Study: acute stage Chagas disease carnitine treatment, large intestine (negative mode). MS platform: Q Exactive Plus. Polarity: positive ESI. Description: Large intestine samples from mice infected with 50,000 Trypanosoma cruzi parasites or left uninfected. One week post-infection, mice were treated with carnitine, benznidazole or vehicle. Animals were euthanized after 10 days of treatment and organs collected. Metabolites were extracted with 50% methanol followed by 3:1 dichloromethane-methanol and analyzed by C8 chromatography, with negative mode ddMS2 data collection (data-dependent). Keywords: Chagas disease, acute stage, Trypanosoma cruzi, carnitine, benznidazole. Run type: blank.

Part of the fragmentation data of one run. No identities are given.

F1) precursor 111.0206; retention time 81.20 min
mz,intensity
56.9655,10
60.0450,6
68.0080,1
70.0655,1
78.9993,15
79.0184,5
83.0607,3
88.0046,100
97.0097,17
98.9619,1
111.0204,2

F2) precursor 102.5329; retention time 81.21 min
mz,intensity
56.0582,2
56.9654,100
58.0656,3
59.0610,9
60.0815,2
61.0079,8
70.0131,49
71.8860,2
74.0970,2
79.0183,35
84.0808,2
88.0234,7

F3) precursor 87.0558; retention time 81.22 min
mz,intensity
59.0611,28
60.0450,5
69.0528,2
70.0656,54
87.0556,100

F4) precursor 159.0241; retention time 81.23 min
mz,intensity
56.9654,17
58.9611,60
76.9284,13
76.9333,55
90.9769,44
97.9915,73
115.0467,18
116.0019,60
117.9595,100
117.9976,14
134.0121,18
135.9698,14
136.0080,20
139.0177,16

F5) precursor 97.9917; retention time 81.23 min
mz,intensity
56.0500,1
56.9654,100
57.0454,1
70.0655,4
81.0451,2

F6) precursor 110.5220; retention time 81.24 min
mz,intensity
56.9654,9
60.0450,6
69.0452,9
70.0656,2
72.9375,2
77.9992,23
78.9994,13
79.0183,10
83.0608,5
87.0044,46
88.0045,100
93.0450,2
97.0097,19
99.0136,2

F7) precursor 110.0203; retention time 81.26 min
mz,intensity
68.0499,2
68.9938,3
69.0452,11
72.9374,4
77.9992,49
82.0655,2
83.0608,2
87.0044,100
90.9479,3
92.0496,1
93.0450,2
96.0098,4
110.0202,5

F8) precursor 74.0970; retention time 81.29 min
mz,intensity
56.0501,41
57.0341,16
57.0454,3
57.0705,1
70.0656,1
74.0969,100

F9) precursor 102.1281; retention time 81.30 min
mz,intensity
56.9654,100
57.0453,1
58.0658,1
61.0079,9
70.0130,42
70.9402,2
72.0811,1
74.0968,1
79.0183,37
88.0234,7
102.1280,11

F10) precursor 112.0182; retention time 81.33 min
mz,intensity
56.9654,3
68.0079,4
69.0452,9
70.0656,5
77.0132,3
79.9969,11
84.0810,4
88.0046,6
89.0022,100
94.0401,4
95.0242,26
95.0607,3
98.0075,20
112.0179,4

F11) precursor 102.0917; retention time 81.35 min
mz,intensity
56.9654,100
58.0656,1
60.0450,1
61.0079,8
70.0131,42
74.0969,2
79.0183,47
84.0807,1
88.0234,7
102.0916,5

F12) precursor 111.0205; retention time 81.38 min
mz,intensity
56.9655,11
60.0450,6
68.0080,2
70.0655,2
74.9756,1
78.9993,15
79.0183,10
83.0608,2
88.0046,100
93.0449,1
97.0098,21
98.9616,1
100.0125,1
111.0206,4

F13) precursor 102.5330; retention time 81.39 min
mz,intensity
56.9654,100
59.0609,4
61.0078,10
70.0130,33
71.8869,2
79.0182,39
88.0233,9
89.9518,2
100.9121,2

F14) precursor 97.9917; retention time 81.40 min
mz,intensity
56.9654,100
57.0454,3
70.0656,6

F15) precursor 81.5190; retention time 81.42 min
mz,intensity
54.0345,32
56.9655,100
67.0424,5
70.0131,8
79.0182,6
79.0547,19

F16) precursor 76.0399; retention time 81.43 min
mz,intensity
56.0501,2
58.0293,13
58.0658,100
59.0372,88
59.0737,1
70.0805,6
76.0397,96

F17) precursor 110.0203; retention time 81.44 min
mz,intensity
68.0500,2
69.0452,12
72.9375,4
77.9992,58
82.0657,1
83.0607,2
87.0044,100
90.9479,3
93.0450,2
96.0096,4
110.0201,6

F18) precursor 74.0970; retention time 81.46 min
mz,intensity
56.0501,41
57.0341,16
57.0454,3
57.0705,1
70.0657,1
74.0969,100

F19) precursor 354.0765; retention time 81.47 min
mz,intensity
56.9653,3
62.9823,17
64.9778,3
72.0810,3
104.0083,11
104.9926,20
132.9870,92
146.0185,11
172.0345,3
216.0240,16
226.0685,10
244.0784,38
336.0647,27
354.0759,100

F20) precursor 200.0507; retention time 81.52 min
mz,intensity
56.9655,36
58.0658,39
58.9611,62
76.9287,38
84.9601,16
97.9915,88
98.9756,21
116.0021,69
117.9975,52
134.0125,16
135.9705,32
136.0081,100
158.9855,18
159.0243,28

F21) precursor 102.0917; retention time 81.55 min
mz,intensity
56.9655,100
58.0658,1
60.0811,1
61.0077,8
70.0131,52
74.0968,1
79.0183,46
88.0237,8
102.0914,2

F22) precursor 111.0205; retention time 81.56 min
mz,intensity
56.9654,10
60.0450,5
70.0130,1
70.0291,1
78.9994,17
79.0184,4
83.0608,2
88.0046,100
97.0098,19
98.9618,1
111.0205,2

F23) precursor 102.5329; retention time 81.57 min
mz,intensity
56.9655,100
59.0610,7
61.0078,8
70.0131,45
71.8867,2
79.0183,41
88.0234,8

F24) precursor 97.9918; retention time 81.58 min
mz,intensity
56.0500,3
56.9655,100
57.0454,2
70.0656,5
81.0451,3
97.9913,1

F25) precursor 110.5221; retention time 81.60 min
mz,intensity
56.9655,11
60.0450,7
69.0452,7
70.0658,2
72.9376,3
77.9992,24
78.9993,12
79.0183,9
83.0608,4
87.0044,48
88.0046,100
90.9479,2
97.0098,20
99.0130,2

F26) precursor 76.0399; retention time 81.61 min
mz,intensity
56.0501,2
58.0294,15
58.0658,97
59.0372,100
59.0735,2
67.9055,1
71.4628,2
76.0398,93

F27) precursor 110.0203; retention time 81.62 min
mz,intensity
68.0500,3
68.9939,2
69.0453,11
72.9376,4
77.9992,56
82.0654,2
87.0044,100
90.9479,3
93.0449,3
96.0097,4
110.0202,6

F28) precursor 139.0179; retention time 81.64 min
mz,intensity
56.9654,100
97.9914,13
121.0391,5
121.0758,3

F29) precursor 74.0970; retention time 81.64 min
mz,intensity
56.0501,42
57.0341,17
57.0454,3
57.0705,1
70.0657,1
74.0969,100

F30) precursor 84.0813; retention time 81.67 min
mz,intensity
55.0549,1
56.0501,22
57.0535,1
67.0548,2
69.0578,1
84.0811,100

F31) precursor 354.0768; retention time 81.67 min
mz,intensity
62.9823,9
69.9725,10
104.0084,8
104.9926,18
132.9871,90
144.0392,3
146.0188,10
172.0344,4
206.0387,3
216.0236,14
226.0682,11
244.0784,42
336.0652,26
354.0762,100

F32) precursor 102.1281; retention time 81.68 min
mz,intensity
56.9654,100
58.0657,1
60.0815,1
61.0079,8
70.0131,38
72.0813,2
74.0968,1
79.0183,39
88.0235,10
102.1280,11

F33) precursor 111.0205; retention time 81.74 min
mz,intensity
56.9654,10
60.0450,6
68.0079,1
70.0655,1
78.9994,13
79.0183,9
83.0605,1
88.0046,100
97.0097,20
111.0204,2

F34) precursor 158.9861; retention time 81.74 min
mz,intensity
56.9654,20
58.9611,63
76.9283,14
76.9333,49
90.9769,42
97.9916,82
115.0468,16
116.0020,64
117.9596,100
117.9976,13
134.0123,19
135.9703,15
136.0080,24
139.0176,14

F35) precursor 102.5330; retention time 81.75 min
mz,intensity
56.9654,100
59.0068,2
59.0609,8
61.0078,4
70.0130,34
74.0972,3
78.0976,2
79.0184,39
88.0235,7

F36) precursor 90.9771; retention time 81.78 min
mz,intensity
64.9907,18
65.0389,25
73.0844,100

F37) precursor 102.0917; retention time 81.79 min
mz,intensity
56.9655,100
60.0815,1
61.0079,8
70.0131,36
79.0183,44
84.0811,1
88.0236,6
102.0917,5

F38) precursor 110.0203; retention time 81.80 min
mz,intensity
68.0499,2
68.9939,2
69.0453,11
72.9375,5
77.9992,53
87.0044,100
90.9479,3
93.0451,2
96.0098,3
99.0136,2
110.0201,6

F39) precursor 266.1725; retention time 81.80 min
mz,intensity
56.9655,23
166.1612,3
196.9715,3
199.0635,7
225.0427,5
243.0534,13
243.0883,3
266.1721,100

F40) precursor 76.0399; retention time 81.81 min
mz,intensity
56.0503,1
58.0294,14
58.0658,90
59.0372,96
71.0092,4
76.0397,100

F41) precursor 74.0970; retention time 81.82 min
mz,intensity
56.0501,41
57.0341,16
57.0454,3
57.0704,1
70.0657,1
74.0969,100

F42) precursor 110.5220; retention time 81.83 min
mz,intensity
56.9654,11
60.0450,8
69.0452,7
70.0657,2
72.9377,3
77.9992,27
78.9993,12
79.0183,9
83.0607,4
87.0044,42
88.0045,100
93.0450,2
96.0096,2
97.0098,20

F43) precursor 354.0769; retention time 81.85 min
mz,intensity
62.9823,18
64.9778,3
72.0813,4
104.0082,8
104.9925,29
132.9870,93
144.0394,3
146.0184,11
172.0345,4
216.0243,14
226.0681,10
244.0785,42
336.0656,23
354.0761,100

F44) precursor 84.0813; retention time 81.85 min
mz,intensity
55.0549,2
56.0501,24
57.0535,1
67.0547,2
82.0655,1
84.0811,100

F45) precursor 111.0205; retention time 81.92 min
mz,intensity
56.9655,13
57.9354,1
60.0451,6
68.0078,1
70.0658,1
77.9993,1
78.9995,15
79.0184,6
83.0607,3
87.0046,1
88.0046,100
97.0099,24
100.0120,1
111.0203,4

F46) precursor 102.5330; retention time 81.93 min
mz,intensity
56.9655,100
58.0658,2
59.0609,7
60.0814,2
60.9672,2
61.0081,4
61.9035,1
70.0131,31
70.9420,3
79.0183,35
88.0235,7

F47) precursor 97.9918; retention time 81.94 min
mz,intensity
56.0502,1
56.9654,100
57.0453,2
70.0656,6
81.0451,4

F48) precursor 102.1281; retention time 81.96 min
mz,intensity
56.9654,100
58.0656,2
61.0078,7
70.0131,37
74.0966,1
79.0183,40
88.0234,8
102.1280,10

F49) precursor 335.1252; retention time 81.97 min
mz,intensity
56.9653,7
64.9778,17
69.9699,28
174.1507,5
209.8609,4
216.9221,5
255.2911,4
266.8986,21
271.1570,6
335.1233,100

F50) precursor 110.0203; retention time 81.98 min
mz,intensity
69.0452,12
72.9375,3
77.9992,45
83.0608,2
87.0044,100
90.9478,3
92.0498,2
93.0451,2
96.0096,3
99.0138,2
110.0202,5

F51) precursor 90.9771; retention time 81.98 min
mz,intensity
50.0130,18
52.9708,15
65.0392,22
73.0846,100

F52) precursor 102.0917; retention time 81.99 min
mz,intensity
56.9654,100
58.0656,2
61.0078,10
70.0131,40
74.0967,2
79.0183,44
88.0234,9
102.0914,5

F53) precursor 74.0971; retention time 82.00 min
mz,intensity
56.0502,44
57.0342,16
57.0454,3
57.0705,1
70.0658,1
74.0969,100

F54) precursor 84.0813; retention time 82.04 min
mz,intensity
55.0549,2
56.0501,23
57.0534,1
67.0548,2
69.0579,1
82.0655,1
84.0811,100

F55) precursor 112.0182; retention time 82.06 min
mz,intensity
56.9654,4
68.0081,3
69.0452,8
70.0656,6
79.9970,10
84.0810,2
88.0046,4
89.0023,100
94.0403,4
95.0243,28
95.0606,2
98.0076,21
101.0114,2
112.0182,7

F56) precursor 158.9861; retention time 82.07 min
mz,intensity
56.9655,19
58.9611,58
76.9284,16
76.9333,54
90.9769,38
94.9438,12
97.9916,72
115.0469,18
116.0020,48
117.9596,100
134.0124,18
135.9701,12
136.0079,20
139.0177,14

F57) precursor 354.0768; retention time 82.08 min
mz,intensity
56.9653,3
62.9823,16
64.9778,3
104.0085,9
104.9926,24
132.9871,96
146.0187,8
172.0341,3
216.0241,16
226.0680,8
231.1241,2
244.0786,31
336.0655,22
354.0764,100

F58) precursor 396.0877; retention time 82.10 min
mz,intensity
56.9655,2
62.9824,20
104.0081,11
104.9924,37
132.9868,15
144.0392,8
154.9682,3
172.0343,4
216.0239,37
286.0898,2
336.0657,100
372.9796,2
378.0735,2
396.0871,49

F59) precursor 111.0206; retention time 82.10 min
mz,intensity
56.9655,11
60.0451,8
68.0081,2
69.9941,1
70.0655,1
78.9994,15
79.0182,8
83.0608,4
88.0046,100
97.0098,24
97.9920,1
98.9615,2
111.0203,4

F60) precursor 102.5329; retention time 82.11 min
mz,intensity
56.9655,100
59.0611,8
70.0131,43
74.0970,2
79.0184,33
84.0813,2
88.0236,7
